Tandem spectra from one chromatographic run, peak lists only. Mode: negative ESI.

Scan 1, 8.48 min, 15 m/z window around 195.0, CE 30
++++ (70-100%): 168.96. +++ (30-70%): 61.99, 132.98, 150.99, 160.98. ++ (10-30%): 108.99, 118.97, 150.94, 152.97, 152.99, 154.95, 163.02, 168.95, 169.96, 178.93, 181.00, 182.98, 186.97. + (0-10%): 59.01, 102.97, 123.01, 166.98.

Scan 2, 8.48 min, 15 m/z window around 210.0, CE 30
++++ (70-100%): 182.98. +++ (30-70%): 144.01, 168.96, 197.99, 204.03. ++ (10-30%): 180.96, 183.98, 207.01. + (0-10%): 102.99, 117.00, 130.98, 132.98, 152.97, 160.98, 166.97, 169.96, 170.96, 174.99, 184.97, 188.97, 196.99, 200.99.

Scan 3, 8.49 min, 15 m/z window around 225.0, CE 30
++++ (70-100%): 196.99. +++ (30-70%): 166.98, 180.96, 194.98. ++ (10-30%): 112.98, 130.98, 132.98, 152.97, 195.98, 196.94, 197.99. + (0-10%): 68.99, 102.99, 118.96, 146.96, 148.98, 158.98, 160.98, 181.97, 182.96, 188.97, 198.99.

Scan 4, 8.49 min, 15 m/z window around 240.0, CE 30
++++ (70-100%): 209.00. +++ (30-70%): 102.99, 130.98, 132.98, 146.96, 150.99, 181.00, 196.94. ++ (10-30%): 89.01, 117.00, 162.99, 174.96, 174.99, 182.00, 183.00, 188.97, 202.99, 210.00, 210.96, 210.99, 216.97. + (0-10%): 151.99.

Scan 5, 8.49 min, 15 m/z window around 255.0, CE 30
++++ (70-100%): 130.98. +++ (30-70%): 102.99, 117.00. ++ (10-30%): 89.01, 120.95, 131.98, 132.98, 145.00, 158.98, 174.99, 188.97, 202.99, 214.99, 230.98, 255.23. + (0-10%): 103.99, 104.99, 118.00, 119.00, 160.98, 190.97, 232.98.

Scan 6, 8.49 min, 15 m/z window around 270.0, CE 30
++++ (70-100%): 130.98. +++ (30-70%): 102.99, 132.98, 146.96, 158.98, 174.95. ++ (10-30%): 61.99, 117.00, 118.96, 131.98, 160.98, 220.93, 248.92. + (0-10%): 96.96, 103.99, 104.99, 119.00, 147.97, 159.98, 230.97, 234.94, 246.96.

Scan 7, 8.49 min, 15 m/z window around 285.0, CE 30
++++ (70-100%): 146.96. +++ (30-70%): 130.98, 174.95. ++ (10-30%): 118.96, 132.98, 158.98, 160.98, 283.26. + (0-10%): 68.99, 80.98, 102.99, 104.98, 114.99, 131.98, 147.96, 166.99, 220.93, 224.98, 248.92, 252.98, 276.92, 284.27.

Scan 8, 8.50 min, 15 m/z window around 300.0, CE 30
++++ (70-100%): 146.96, 174.96. ++ (10-30%): 118.96. + (0-10%): 61.99, 147.96, 148.96, 164.93, 175.96, 183.01, 220.93, 238.94, 276.92, 297.15.

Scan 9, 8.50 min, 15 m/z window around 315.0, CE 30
++++ (70-100%): 311.17. +++ (30-70%): 146.96, 183.01. ++ (10-30%): 61.99, 118.97, 150.95, 174.95, 178.95, 234.94, 312.17. + (0-10%): 57.03, 96.96, 99.04, 132.98, 150.99, 160.98, 184.02, 191.95, 222.94, 236.90, 264.90, 313.17.

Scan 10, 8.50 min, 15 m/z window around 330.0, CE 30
++++ (70-100%): 325.18. +++ (30-70%): 68.99, 183.01. ++ (10-30%): 166.99, 326.19, 327.31. + (0-10%): 57.03, 87.01, 95.05, 102.99, 117.00, 132.98, 146.96, 184.02, 189.01, 220.93, 236.91, 250.92, 264.90, 327.18, 328.31, 329.29.

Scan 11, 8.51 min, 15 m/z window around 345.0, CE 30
++++ (70-100%): 183.01, 339.20. +++ (30-70%): 130.98, 146.96. ++ (10-30%): 57.03, 87.01, 102.99, 117.00, 118.96, 132.98, 160.98, 174.96, 174.99, 184.02, 189.01, 202.99, 220.93, 238.94, 266.93, 310.92, 340.20, 343.30.

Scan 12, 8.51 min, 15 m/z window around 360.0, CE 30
++++ (70-100%): 146.96. +++ (30-70%): 132.98, 174.96, 209.00, 234.94, 338.95. ++ (10-30%): 87.01, 118.96, 130.98, 160.98, 180.97, 181.00, 204.93, 220.93, 238.94, 266.93, 276.92, 280.95, 296.94, 310.92, 310.96, 324.94.

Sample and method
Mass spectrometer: Thermo Q Exactive Orbitrap
Method: negative ion mode, C18 reversed phase
Run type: standard
Material: small molecule standard mixes
Sample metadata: sample source: standards (STD); pulldowngroup: standards; chromatography: Reversed phase; Thermo Hypersil GOLD aQ C18 (100 x 2.1mm,1.9um)
Study: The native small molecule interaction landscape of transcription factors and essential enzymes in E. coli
